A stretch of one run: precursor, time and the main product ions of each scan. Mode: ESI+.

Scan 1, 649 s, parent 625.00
98.962 ... 8
256.264 ... 99
257.267 ... 19
279.094 ... 8
322.347 ... 27
353.173 ... 20
368.425 ... 100
369.429 ... 26
467.309 ... 9
619.311 ... 20

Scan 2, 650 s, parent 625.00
256.264 ... 49
257.267 ... 9
322.347 ... 18
323.350 ... 4
353.173 ... 9
368.425 ... 100
369.429 ... 26
385.179 ... 4
467.307 ... 4
619.310 ... 10

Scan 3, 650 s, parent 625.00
256.264 ... 30
257.268 ... 5
322.347 ... 13
323.350 ... 3
353.173 ... 5
368.426 ... 100
369.429 ... 27
370.432 ... 3
486.467 ... 3
619.310 ... 6

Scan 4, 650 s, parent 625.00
256.264 ... 21
257.267 ... 4
322.348 ... 10
323.351 ... 2
353.173 ... 4
368.426 ... 100
369.428 ... 20
385.180 ... 3
486.467 ... 2
619.310 ... 6

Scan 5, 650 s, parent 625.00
256.264 ... 14
257.268 ... 2
322.348 ... 7
353.173 ... 2
355.283 ... 2
368.426 ... 100
369.430 ... 23
385.179 ... 3
486.469 ... 2
619.311 ... 5

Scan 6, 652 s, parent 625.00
105.070 ... 5
355.283 ... 8
368.426 ... 100
369.429 ... 26
385.179 ... 8
399.308 ... 5
600.328 ... 4
619.311 ... 12
622.339 ... 6
622.841 ... 4

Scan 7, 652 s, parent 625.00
105.070 ... 6
355.283 ... 10
368.425 ... 100
369.429 ... 27
385.178 ... 10
399.308 ... 9
600.327 ... 7
619.310 ... 13
622.339 ... 8
622.841 ... 5

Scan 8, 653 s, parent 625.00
105.070 ... 9
355.282 ... 12
368.426 ... 100
369.429 ... 26
385.179 ... 13
399.308 ... 16
578.314 ... 7
600.326 ... 9
619.311 ... 16
622.339 ... 9

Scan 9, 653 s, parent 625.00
105.070 ... 11
355.282 ... 13
368.425 ... 100
369.429 ... 26
385.178 ... 16
399.308 ... 24
578.313 ... 10
600.326 ... 11
619.310 ... 17
622.339 ... 10

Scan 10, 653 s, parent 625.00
105.070 ... 13
355.282 ... 14
368.425 ... 100
369.429 ... 26
385.178 ... 20
399.308 ... 35
443.334 ... 15
578.313 ... 11
600.326 ... 11
619.310 ... 18

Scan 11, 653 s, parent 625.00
105.070 ... 15
355.283 ... 16
368.425 ... 100
369.429 ... 26
385.179 ... 24
399.309 ... 45
443.335 ... 28
578.313 ... 13
600.326 ... 12
619.310 ... 18

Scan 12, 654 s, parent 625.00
105.070 ... 18
200.201 ... 20
355.282 ... 17
368.425 ... 100
369.429 ... 27
385.179 ... 29
399.309 ... 54
443.335 ... 45
619.310 ... 17
622.340 ... 15

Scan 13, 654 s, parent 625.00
105.070 ... 20
200.202 ... 27
355.282 ... 18
368.426 ... 100
369.429 ... 26
385.179 ... 32
399.308 ... 59
443.335 ... 61
487.361 ... 22
622.338 ... 18

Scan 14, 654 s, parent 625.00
105.071 ... 21
200.202 ... 32
355.283 ... 22
368.426 ... 100
369.430 ... 27
385.179 ... 35
399.309 ... 66
443.335 ... 86
487.361 ... 35
622.340 ... 22

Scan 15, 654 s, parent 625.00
200.202 ... 31
355.282 ... 25
368.426 ... 100
369.429 ... 25
385.179 ... 40
399.309 ... 65
443.335 ... 98
444.339 ... 22
487.361 ... 49
600.328 ... 22

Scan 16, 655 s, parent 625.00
355.283 ... 25
368.425 ... 88
369.428 ... 23
385.179 ... 38
399.308 ... 61
443.335 ... 100
444.338 ... 24
487.361 ... 59
531.387 ... 31
600.326 ... 22

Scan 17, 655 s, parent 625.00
355.282 ... 25
368.425 ... 84
385.179 ... 37
399.308 ... 60
443.334 ... 100
444.339 ... 24
487.361 ... 70
531.387 ... 39
575.414 ... 27
578.313 ... 22

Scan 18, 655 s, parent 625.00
355.283 ... 26
368.426 ... 82
385.179 ... 38
399.309 ... 66
443.335 ... 100
444.339 ... 23
487.361 ... 80
531.388 ... 50
575.413 ... 34
619.439 ... 23

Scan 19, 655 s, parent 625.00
355.282 ... 24
368.425 ... 77
385.179 ... 38
399.308 ... 72
443.335 ... 100
444.338 ... 24
487.361 ... 80
531.387 ... 57
575.413 ... 40
619.438 ... 30

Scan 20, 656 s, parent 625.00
355.282 ... 21
368.425 ... 69
385.178 ... 36
399.308 ... 76
443.335 ... 100
485.113 ... 39
487.361 ... 79
531.387 ... 56
575.414 ... 43
619.440 ... 31

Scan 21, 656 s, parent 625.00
368.425 ... 63
385.178 ... 35
399.309 ... 80
443.335 ... 100
485.113 ... 64
486.114 ... 26
487.361 ... 73
531.387 ... 53
575.414 ... 40
619.440 ... 31

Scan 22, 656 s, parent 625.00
368.426 ... 55
385.178 ... 30
399.309 ... 73
443.335 ... 100
485.113 ... 96
486.114 ... 38
487.361 ... 68
531.387 ... 47
575.413 ... 35
619.440 ... 27

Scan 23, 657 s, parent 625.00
368.426 ... 38
385.179 ... 23
399.309 ... 55
443.335 ... 81
485.113 ... 100
486.114 ... 43
487.112 ... 28
487.361 ... 53
531.387 ... 32
575.413 ... 25

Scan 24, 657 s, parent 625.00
368.425 ... 27
385.179 ... 17
399.309 ... 44
443.334 ... 67
485.113 ... 100
486.114 ... 42
487.111 ... 27
487.360 ... 43
531.387 ... 28
575.413 ... 19

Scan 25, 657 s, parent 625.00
368.425 ... 19
399.308 ... 29
443.335 ... 57
444.338 ... 13
485.113 ... 100
486.114 ... 41
487.112 ... 28
487.360 ... 41
531.387 ... 24
575.413 ... 17

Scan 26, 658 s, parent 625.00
368.425 ... 19
399.309 ... 27
443.334 ... 55
444.338 ... 14
485.113 ... 100
486.113 ... 41
487.111 ... 29
487.360 ... 42
531.387 ... 25
575.413 ... 17

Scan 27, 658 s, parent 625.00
368.425 ... 19
399.308 ... 26
443.334 ... 56
485.113 ... 100
486.114 ... 39
487.112 ... 27
487.360 ... 47
531.387 ... 29
575.414 ... 22
619.440 ... 16

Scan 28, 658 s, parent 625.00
368.426 ... 20
399.308 ... 23
443.334 ... 58
485.113 ... 100
486.114 ... 41
487.111 ... 27
487.360 ... 48
531.387 ... 33
575.413 ... 23
619.439 ... 18

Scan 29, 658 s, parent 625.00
368.425 ... 23
399.308 ... 26
443.334 ... 61
485.113 ... 100
486.113 ... 41
487.111 ... 28
487.360 ... 55
531.387 ... 39
575.412 ... 27
619.439 ... 21

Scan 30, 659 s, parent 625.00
262.160 ... 25
368.426 ... 27
399.308 ... 28
443.335 ... 70
485.113 ... 100
486.113 ... 41
487.112 ... 28
487.360 ... 63
531.386 ... 43
575.413 ... 35

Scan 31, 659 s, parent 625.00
262.160 ... 43
368.425 ... 33
399.309 ... 35
443.335 ... 84
485.113 ... 100
486.113 ... 41
487.360 ... 78
531.387 ... 57
575.413 ... 43
619.439 ... 31

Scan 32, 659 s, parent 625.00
262.160 ... 67
368.426 ... 48
385.179 ... 43
399.308 ... 46
443.335 ... 100
485.113 ... 97
487.360 ... 96
531.386 ... 71
575.413 ... 57
619.439 ... 42

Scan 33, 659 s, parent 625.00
262.159 ... 78
368.425 ... 46
385.179 ... 46
399.308 ... 52
443.334 ... 99
485.113 ... 66
487.361 ... 100
531.387 ... 74
575.413 ... 57
619.439 ... 44

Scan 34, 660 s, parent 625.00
262.160 ... 83
368.426 ... 53
385.180 ... 57
399.308 ... 57
443.335 ... 100
485.112 ... 42
487.361 ... 94
531.387 ... 74
567.351 ... 42
575.413 ... 57

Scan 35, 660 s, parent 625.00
262.160 ... 84
368.425 ... 53
385.178 ... 62
399.308 ... 59
443.335 ... 100
487.360 ... 90
492.455 ... 46
531.387 ... 72
567.350 ... 57
575.414 ... 55

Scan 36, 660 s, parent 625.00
262.159 ... 70
368.425 ... 56
385.179 ... 68
399.308 ... 58
443.334 ... 100
487.360 ... 86
492.457 ... 46
531.386 ... 67
567.350 ... 66
575.412 ... 49

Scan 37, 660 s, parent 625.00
262.160 ... 57
368.426 ... 58
385.179 ... 68
399.308 ... 62
443.335 ... 100
487.361 ... 85
492.457 ... 49
531.388 ... 62
567.351 ... 74
575.413 ... 49

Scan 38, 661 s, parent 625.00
201.047 ... 40
279.094 ... 43
355.283 ... 48
368.426 ... 57
385.179 ... 70
399.309 ... 59
443.335 ... 100
487.361 ... 83
531.387 ... 57
567.351 ... 67

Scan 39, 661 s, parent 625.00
279.095 ... 54
355.282 ... 57
368.426 ... 58
385.178 ... 74
399.308 ... 62
427.246 ... 65
443.334 ... 100
487.361 ... 81
531.387 ... 58
567.351 ... 56

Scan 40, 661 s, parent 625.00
201.047 ... 42
279.094 ... 49
355.283 ... 49
368.425 ... 47
385.179 ... 64
399.308 ... 60
427.246 ... 100
443.334 ... 84
487.361 ... 72
531.387 ... 45

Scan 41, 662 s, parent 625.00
201.046 ... 32
279.094 ... 36
355.282 ... 34
368.426 ... 34
385.179 ... 42
399.309 ... 42
427.246 ... 100
443.334 ... 56
487.360 ... 45
531.386 ... 31

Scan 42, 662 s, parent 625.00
279.094 ... 22
355.282 ... 22
368.425 ... 21
385.179 ... 33
399.308 ... 35
427.246 ... 100
428.249 ... 22
443.334 ... 41
487.360 ... 30
531.386 ... 21

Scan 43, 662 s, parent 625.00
201.046 ... 19
279.093 ... 19
355.281 ... 16
368.425 ... 17
385.177 ... 25
399.308 ... 33
427.246 ... 100
428.249 ... 26
443.334 ... 37
487.360 ... 27

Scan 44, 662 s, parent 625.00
201.047 ... 17
256.264 ... 24
279.095 ... 19
336.363 ... 25
385.178 ... 24
399.309 ... 38
427.246 ... 100
428.250 ... 22
443.334 ... 38
487.360 ... 25

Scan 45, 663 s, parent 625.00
201.047 ... 20
256.264 ... 42
279.094 ... 21
336.363 ... 35
385.179 ... 26
399.308 ... 43
427.246 ... 100
428.249 ... 24
443.334 ... 45
487.361 ... 29

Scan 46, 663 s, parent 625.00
256.264 ... 74
279.094 ... 24
336.362 ... 47
385.178 ... 33
399.308 ... 53
427.246 ... 100
428.249 ... 22
443.334 ... 61
487.360 ... 37
531.386 ... 23

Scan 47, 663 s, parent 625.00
256.264 ... 100
279.095 ... 27
336.362 ... 46
385.179 ... 37
399.308 ... 57
427.246 ... 78
443.334 ... 81
487.360 ... 52
494.472 ... 38
531.386 ... 31

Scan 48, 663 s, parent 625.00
201.047 ... 22
256.264 ... 100
336.363 ... 26
385.179 ... 29
399.308 ... 44
427.245 ... 39
443.335 ... 74
487.361 ... 51
494.472 ... 51
531.386 ... 29

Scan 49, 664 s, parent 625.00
256.264 ... 100
385.178 ... 30
399.308 ... 39
427.246 ... 25
443.335 ... 79
487.360 ... 61
494.472 ... 70
495.477 ... 25
531.386 ... 39
575.413 ... 29

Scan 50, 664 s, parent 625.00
256.264 ... 100
385.179 ... 35
399.308 ... 42
443.334 ... 94
487.361 ... 82
494.472 ... 87
495.476 ... 31
531.387 ... 56
575.413 ... 44
619.438 ... 33

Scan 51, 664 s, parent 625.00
256.264 ... 92
279.094 ... 35
385.179 ... 40
399.309 ... 48
443.335 ... 100
487.361 ... 100
494.472 ... 99
531.388 ... 72
575.413 ... 56
619.440 ... 48

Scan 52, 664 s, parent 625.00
256.265 ... 64
279.094 ... 37
385.179 ... 42
399.309 ... 41
443.335 ... 91
487.361 ... 100
494.472 ... 87
531.388 ... 79
575.414 ... 63
619.439 ... 52

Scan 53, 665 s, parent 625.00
201.047 ... 40
256.264 ... 43
279.094 ... 45
385.179 ... 47
443.334 ... 85
487.360 ... 100
494.473 ... 83
531.387 ... 82
575.413 ... 69
619.440 ... 57

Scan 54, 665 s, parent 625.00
201.046 ... 49
279.094 ... 48
385.178 ... 44
399.308 ... 44
443.334 ... 95
487.360 ... 100
494.472 ... 87
531.387 ... 84
575.413 ... 72
619.439 ... 58

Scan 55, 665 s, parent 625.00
201.047 ... 49
279.094 ... 49
324.289 ... 50
385.179 ... 48
443.334 ... 93
487.360 ... 92
494.472 ... 100
531.387 ... 73
575.413 ... 64
619.440 ... 57

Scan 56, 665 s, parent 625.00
201.047 ... 36
279.094 ... 40
282.280 ... 35
324.289 ... 39
443.334 ... 68
487.360 ... 65
494.472 ... 100
531.387 ... 52
575.413 ... 45
619.439 ... 36

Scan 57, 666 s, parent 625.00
135.117 ... 32
201.047 ... 31
279.094 ... 32
282.280 ... 38
324.290 ... 32
443.334 ... 52
487.360 ... 51
494.472 ... 100
495.475 ... 33
531.386 ... 38

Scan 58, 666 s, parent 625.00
95.086 ... 31
97.101 ... 30
135.117 ... 34
279.094 ... 30
282.280 ... 44
443.334 ... 41
487.360 ... 43
494.473 ... 100
495.476 ... 37
531.388 ... 32

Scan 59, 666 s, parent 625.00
95.086 ... 34
97.101 ... 30
121.101 ... 31
135.117 ... 34
282.280 ... 48
324.289 ... 30
443.334 ... 41
487.359 ... 42
494.471 ... 100
495.475 ... 36

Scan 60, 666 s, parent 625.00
95.086 ... 31
135.117 ... 35
279.094 ... 34
282.280 ... 44
324.290 ... 33
443.334 ... 41
487.359 ... 40
494.472 ... 100
495.474 ... 32
496.329 ... 35

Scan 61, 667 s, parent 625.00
95.086 ... 36
201.047 ... 43
279.094 ... 43
282.280 ... 45
296.237 ... 41
324.290 ... 43
443.334 ... 48
487.359 ... 51
494.472 ... 100
496.328 ... 53

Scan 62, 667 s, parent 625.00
98.962 ... 38
201.046 ... 45
279.093 ... 48
282.279 ... 40
296.237 ... 58
324.290 ... 54
443.334 ... 54
487.359 ... 54
494.472 ... 100
496.329 ... 69

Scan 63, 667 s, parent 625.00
98.962 ... 53
201.047 ... 63
279.094 ... 64
296.238 ... 72
324.288 ... 56
443.335 ... 73
487.359 ... 62
494.472 ... 85
496.329 ... 100
496.830 ... 49

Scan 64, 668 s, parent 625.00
98.962 ... 45
201.047 ... 61
279.093 ... 68
296.238 ... 67
324.289 ... 57
443.334 ... 67
487.358 ... 55
494.472 ... 61
496.328 ... 100
496.830 ... 52

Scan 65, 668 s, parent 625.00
98.962 ... 48
201.047 ... 75
266.999 ... 56
279.094 ... 79
296.238 ... 63
355.071 ... 52
443.335 ... 64
487.358 ... 57
496.328 ... 100
496.831 ... 56

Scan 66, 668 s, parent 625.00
98.962 ... 44
201.047 ... 61
266.999 ... 76
279.094 ... 65
296.238 ... 48
355.070 ... 72
443.335 ... 56
487.356 ... 48
496.328 ... 100
496.829 ... 51

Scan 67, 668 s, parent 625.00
98.962 ... 38
201.047 ... 45
266.999 ... 100
279.093 ... 45
296.237 ... 30
355.070 ... 92
443.334 ... 44
487.353 ... 46
496.329 ... 88
496.830 ... 43

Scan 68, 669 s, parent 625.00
98.962 ... 28
201.047 ... 38
266.999 ... 100
279.093 ... 42
355.070 ... 89
356.070 ... 28
443.333 ... 39
487.353 ... 43
496.329 ... 75
496.831 ... 40

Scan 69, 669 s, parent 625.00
98.962 ... 29
201.047 ... 39
266.999 ... 100
279.094 ... 40
355.070 ... 89
356.071 ... 28
443.334 ... 34
487.351 ... 42
496.329 ... 75
496.832 ... 41

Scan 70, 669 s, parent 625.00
98.962 ... 31
201.047 ... 44
266.999 ... 100
279.093 ... 47
355.070 ... 94
356.071 ... 29
443.334 ... 39
487.352 ... 45
496.328 ... 84
496.831 ... 46

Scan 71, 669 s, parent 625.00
98.962 ... 33
100.076 ... 28
201.047 ... 44
267.000 ... 89
279.094 ... 43
355.070 ... 78
443.333 ... 39
487.354 ... 47
496.329 ... 100
496.832 ... 45

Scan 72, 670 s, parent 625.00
98.962 ... 34
201.047 ... 45
267.000 ... 67
279.094 ... 49
355.070 ... 59
399.309 ... 29
443.334 ... 42
487.354 ... 45
496.328 ... 100
496.831 ... 53

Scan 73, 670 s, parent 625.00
98.962 ... 34
100.076 ... 26
201.047 ... 46
266.999 ... 34
279.094 ... 47
355.071 ... 35
443.333 ... 43
487.357 ... 42
496.329 ... 100
496.830 ... 49

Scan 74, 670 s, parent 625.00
98.962 ... 34
100.076 ... 31
201.046 ... 47
279.094 ... 48
399.309 ... 26
443.333 ... 37
487.358 ... 35
496.329 ... 100
496.831 ... 53
591.387 ... 24

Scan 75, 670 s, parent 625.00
98.962 ... 34
100.076 ... 26
201.047 ... 47
262.159 ... 22
279.094 ... 51
365.316 ... 24
443.334 ... 40
487.359 ... 31
496.328 ... 100
496.831 ... 49

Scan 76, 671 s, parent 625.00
98.962 ... 35
100.076 ... 24
201.047 ... 44
279.095 ... 51
365.316 ... 41
399.308 ... 24
443.334 ... 38
487.359 ... 24
496.329 ... 100
496.831 ... 48

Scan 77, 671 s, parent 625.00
98.962 ... 34
115.087 ... 36
201.047 ... 44
279.094 ... 46
365.316 ... 61
383.327 ... 39
443.335 ... 41
487.361 ... 28
496.328 ... 100
496.830 ... 48

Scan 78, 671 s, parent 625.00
98.962 ... 33
115.087 ... 48
201.047 ... 51
279.094 ... 56
365.316 ... 87
366.314 ... 33
383.327 ... 50
443.334 ... 44
496.327 ... 100
496.831 ... 53

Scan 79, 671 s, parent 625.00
98.962 ... 31
115.087 ... 53
201.047 ... 40
279.095 ... 44
365.316 ... 100
366.312 ... 32
383.327 ... 55
443.334 ... 34
496.327 ... 88
496.830 ... 41

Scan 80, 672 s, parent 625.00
98.962 ... 27
115.087 ... 52
201.047 ... 40
279.094 ... 38
365.316 ... 100
366.316 ... 32
383.327 ... 55
443.335 ... 28
496.328 ... 73
496.830 ... 35

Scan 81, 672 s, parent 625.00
98.962 ... 27
115.086 ... 52
201.047 ... 39
279.094 ... 42
365.316 ... 100
366.314 ... 36
383.327 ... 55
443.335 ... 34
496.327 ... 71
496.831 ... 34

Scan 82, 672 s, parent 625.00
98.962 ... 33
115.087 ... 50
201.047 ... 46
279.094 ... 53
365.316 ... 100
366.314 ... 29
383.327 ... 56
443.334 ... 39
496.327 ... 72
496.831 ... 34

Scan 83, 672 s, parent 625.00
98.962 ... 43
115.087 ... 54
201.047 ... 54
276.175 ... 43
279.094 ... 54
365.316 ... 88
383.326 ... 49
443.334 ... 48
496.329 ... 100
496.830 ... 45

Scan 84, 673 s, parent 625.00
98.962 ... 52
100.076 ... 49
115.087 ... 44
201.047 ... 66
276.176 ... 78
279.094 ... 75
365.317 ... 72
443.334 ... 57
496.329 ... 100
496.832 ... 51

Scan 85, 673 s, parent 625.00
98.962 ... 51
100.076 ... 41
201.047 ... 77
276.174 ... 100
279.094 ... 75
365.317 ... 35
385.178 ... 47
443.334 ... 48
496.329 ... 91
496.829 ... 45

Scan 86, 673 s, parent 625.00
98.962 ... 37
100.076 ... 29
201.047 ... 47
276.175 ... 100
279.094 ... 50
385.179 ... 38
443.334 ... 36
487.361 ... 27
496.329 ... 63
496.831 ... 30

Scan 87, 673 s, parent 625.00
98.961 ... 26
100.076 ... 24
201.047 ... 36
276.175 ... 100
277.177 ... 23
279.094 ... 34
385.179 ... 29
443.334 ... 29
496.329 ... 45
496.830 ... 22

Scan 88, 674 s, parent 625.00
98.962 ... 22
100.076 ... 18
201.047 ... 28
276.175 ... 100
277.177 ... 21
279.094 ... 29
385.179 ... 27
429.262 ... 17
443.334 ... 26
496.329 ... 32

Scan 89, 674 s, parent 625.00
98.962 ... 21
100.076 ... 19
201.047 ... 34
276.175 ... 100
277.178 ... 23
279.094 ... 30
350.378 ... 25
385.179 ... 27
443.334 ... 24
496.329 ... 30

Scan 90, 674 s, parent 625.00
98.962 ... 21
201.047 ... 30
276.175 ... 100
277.178 ... 20
279.094 ... 31
350.379 ... 43
385.178 ... 31
443.334 ... 22
496.330 ... 27
512.503 ... 23

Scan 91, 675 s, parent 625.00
98.962 ... 22
201.047 ... 35
276.176 ... 100
277.178 ... 22
279.094 ... 30
350.378 ... 52
385.179 ... 35
443.334 ... 22
496.328 ... 23
512.504 ... 32

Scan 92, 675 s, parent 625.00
98.962 ... 25
201.047 ... 33
276.175 ... 100
279.094 ... 34
350.378 ... 66
385.179 ... 36
443.334 ... 24
496.329 ... 29
512.504 ... 37
514.500 ... 23

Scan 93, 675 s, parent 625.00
98.962 ... 31
100.076 ... 27
201.047 ... 46
276.175 ... 100
279.094 ... 46
350.379 ... 76
385.179 ... 50
443.334 ... 30
496.328 ... 33
512.504 ... 45

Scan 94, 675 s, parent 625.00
98.962 ... 41
201.046 ... 53
270.281 ... 36
276.175 ... 100
279.094 ... 64
350.378 ... 81
385.178 ... 77
443.334 ... 45
496.330 ... 41
512.504 ... 46

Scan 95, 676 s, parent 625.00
98.962 ... 52
201.047 ... 88
270.280 ... 68
276.175 ... 96
279.093 ... 87
350.379 ... 81
385.179 ... 100
443.334 ... 59
487.361 ... 45
496.329 ... 47

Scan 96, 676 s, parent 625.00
98.962 ... 58
100.076 ... 51
201.047 ... 77
270.280 ... 85
276.175 ... 60
279.094 ... 83
350.379 ... 53
385.179 ... 100
443.336 ... 66
496.328 ... 43

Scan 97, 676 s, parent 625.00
98.962 ... 57
100.076 ... 52
201.047 ... 84
270.280 ... 100
276.175 ... 42
279.094 ... 94
385.179 ... 100
443.334 ... 61
487.361 ... 40
496.329 ... 42

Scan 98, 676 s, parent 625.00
98.961 ... 62
100.076 ... 54
201.047 ... 82
270.279 ... 100
279.094 ... 82
385.179 ... 100
399.310 ... 39
443.334 ... 58
487.361 ... 43
496.329 ... 39

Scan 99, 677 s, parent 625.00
98.962 ... 60
100.076 ... 56
201.046 ... 96
270.279 ... 85
279.093 ... 99
301.075 ... 39
385.178 ... 100
399.309 ... 39
443.333 ... 63
487.362 ... 49

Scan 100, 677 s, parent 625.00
98.962 ... 62
100.076 ... 55
124.088 ... 36
201.047 ... 98
270.280 ... 77
279.094 ... 100
296.238 ... 39
385.178 ... 100
443.333 ... 61
487.359 ... 44

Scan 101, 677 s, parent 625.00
98.962 ... 65
100.076 ... 53
201.047 ... 98
270.279 ... 52
279.094 ... 94
376.320 ... 50
385.179 ... 100
399.309 ... 47
443.334 ... 69
487.360 ... 50

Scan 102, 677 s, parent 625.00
98.962 ... 60
100.076 ... 47
124.087 ... 36
201.046 ... 82
279.093 ... 86
296.238 ... 42
376.319 ... 68
385.179 ... 100
443.334 ... 58
487.359 ... 44

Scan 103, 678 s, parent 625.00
98.961 ... 66
100.076 ... 53
201.047 ... 99
279.094 ... 100
296.238 ... 49
376.319 ... 84
385.178 ... 96
427.246 ... 54
443.336 ... 66
487.359 ... 48

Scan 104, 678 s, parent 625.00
98.962 ... 62
100.076 ... 49
201.047 ... 96
279.095 ... 100
296.238 ... 50
301.142 ... 55
376.319 ... 77
385.178 ... 84
427.245 ... 94
443.333 ... 65

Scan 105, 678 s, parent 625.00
98.962 ... 48
100.076 ... 41
201.047 ... 75
279.094 ... 83
296.238 ... 37
301.142 ... 66
376.318 ... 47
385.178 ... 49
427.246 ... 100
443.334 ... 43

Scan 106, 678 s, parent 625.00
98.962 ... 31
201.047 ... 54
279.094 ... 59
296.238 ... 31
301.141 ... 72
376.319 ... 30
385.179 ... 36
427.246 ... 100
443.334 ... 34
487.360 ... 27

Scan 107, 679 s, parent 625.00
98.962 ... 29
100.076 ... 26
201.047 ... 44
279.095 ... 52
296.238 ... 22
301.142 ... 72
385.179 ... 30
427.246 ... 100
428.250 ... 25
443.334 ... 30

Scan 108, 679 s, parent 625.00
98.962 ... 22
100.077 ... 25
201.047 ... 32
276.176 ... 20
279.095 ... 42
301.141 ... 63
385.178 ... 24
427.247 ... 100
428.249 ... 22
443.336 ... 28

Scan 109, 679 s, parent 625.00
98.962 ... 30
100.076 ... 26
201.046 ... 41
276.175 ... 26
279.094 ... 45
301.141 ... 64
385.179 ... 23
427.246 ... 100
428.250 ... 24
443.333 ... 27

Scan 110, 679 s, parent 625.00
98.962 ... 38
100.076 ... 35
201.047 ... 56
276.176 ... 34
279.094 ... 56
301.141 ... 69
385.179 ... 29
427.246 ... 100
443.335 ... 38
487.359 ... 28

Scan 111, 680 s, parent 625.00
98.962 ... 51
100.076 ... 44
201.047 ... 83
276.175 ... 48
279.094 ... 88
301.141 ... 65
427.245 ... 100
443.334 ... 49
499.340 ... 42
620.409 ... 44

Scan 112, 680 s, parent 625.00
98.962 ... 63
100.076 ... 53
201.047 ... 92
276.176 ... 44
279.094 ... 100
369.298 ... 58
427.245 ... 69
443.334 ... 63
499.340 ... 64
620.410 ... 48

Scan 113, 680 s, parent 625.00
98.962 ... 63
100.076 ... 54
201.047 ... 99
279.094 ... 100
369.298 ... 91
376.319 ... 61
443.334 ... 65
499.339 ... 75
591.387 ... 51
620.409 ... 56

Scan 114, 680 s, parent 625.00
98.962 ... 55
100.076 ... 51
201.047 ... 86
279.095 ... 89
369.297 ... 100
376.319 ... 78
413.323 ... 53
443.335 ... 49
499.339 ... 57
620.410 ... 54

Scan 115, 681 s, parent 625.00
98.962 ... 40
100.076 ... 37
201.046 ... 65
279.094 ... 71
369.298 ... 100
376.319 ... 74
413.323 ... 72
443.334 ... 41
591.390 ... 38
620.412 ... 42

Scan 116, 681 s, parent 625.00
98.961 ... 32
201.047 ... 49
279.094 ... 52
369.298 ... 100
376.320 ... 73
413.324 ... 84
443.335 ... 32
457.349 ... 37
501.377 ... 35
620.409 ... 35

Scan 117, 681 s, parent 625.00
98.962 ... 31
201.047 ... 43
279.094 ... 42
369.298 ... 97
376.319 ... 59
413.324 ... 100
443.335 ... 27
457.350 ... 60
501.376 ... 47
620.410 ... 30

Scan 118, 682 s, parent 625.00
201.046 ... 39
279.094 ... 40
369.298 ... 77
376.318 ... 36
413.324 ... 100
443.334 ... 25
457.350 ... 78
501.376 ... 47
545.403 ... 28
620.411 ... 26

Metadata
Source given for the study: cover crops
Preparation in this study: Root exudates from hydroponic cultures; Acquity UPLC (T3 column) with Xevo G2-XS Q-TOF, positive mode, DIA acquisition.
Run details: setting: hydroponic; material: root exudate; method: UPLC T3 column, positive mode, Q-TOF DIA
Data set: CoverCrop RootExudates LCMS/MS DIA
Keywords: cover crops, root exudates
